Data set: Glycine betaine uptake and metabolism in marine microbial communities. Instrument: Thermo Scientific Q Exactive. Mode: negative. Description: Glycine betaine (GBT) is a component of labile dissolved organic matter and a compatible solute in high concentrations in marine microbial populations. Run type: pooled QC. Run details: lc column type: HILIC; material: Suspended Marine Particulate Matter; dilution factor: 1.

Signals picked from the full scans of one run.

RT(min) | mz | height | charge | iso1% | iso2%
11.97 | 107.0352 | 1.0e6 | - | - | -
11.97 | 132.0557 | 6.9e5 | - | - | -
11.98 | 106.0399 | 2.8e6 | - | - | -
11.98 | 60.9668 | 2.5e6 | - | - | -
11.98 | 109.0396 | 7.2e5 | - | - | -
11.98 | 61.0011 | 1.0e6 | - | - | -
11.99 | 61.1146 | 1.3e6 | - | - | -
11.99 | 60.8691 | 1.2e6 | - | - | -
11.99 | 60.8695 | 1.3e6 | - | - | -
12.00 | 60.9673 | 9.6e5 | - | - | -
12.00 | 107.0352 | 8.6e5 | - | - | -
12.01 | 60.9831 | 1.4e6 | - | - | -
12.03 | 94.9794 | 2.9e6 | - | - | -
12.03 | 61.0174 | 2.2e6 | - | - | -
12.04 | 171.0154 | 7.9e5 | - | - | -
12.04 | 107.0352 | 9.7e5 | - | - | -
12.06 | 117.0182 | 1.8e6 | - | - | -
12.06 | 147.0290 | 5.7e5 | - | - | -
12.07 | 109.0396 | 6.9e5 | - | - | -
12.08 | 60.9673 | 2.1e6 | - | - | -
12.08 | 117.0182 | 1.9e6 | - | - | -
12.08 | 61.0012 | 8.6e5 | - | - | -
12.08 | 60.9475 | 6.5e5 | - | - | -
12.08 | 106.0399 | 2.9e6 | 1 | 7 | -
12.08 | 107.0352 | 1.0e6 | - | - | -
12.08 | 145.0511 | 4.6e5 | - | - | -
12.09 | 60.9825 | 9.9e5 | - | - | -
12.10 | 94.9794 | 2.7e6 | - | - | -
12.11 | 61.0173 | 1.6e6 | - | - | -
12.11 | 60.8696 | 9.5e5 | - | - | -
12.14 | 60.9830 | 1.4e6 | - | - | -
12.17 | 60.8695 | 1.1e6 | - | - | -
12.17 | 91.0290 | 4.7e5 | - | - | -
12.18 | 61.0165 | 2.3e6 | - | - | -
12.18 | 107.0352 | 1.6e6 | - | - | -
12.18 | 145.0510 | 5.7e5 | - | - | -
12.18 | 171.0668 | 4.7e5 | - | - | -
12.18 | 61.0034 | 5.9e5 | - | - | -
12.18 | 60.9800 | 5.2e5 | - | - | -
12.19 | 60.9830 | 1.3e6 | - | - | -
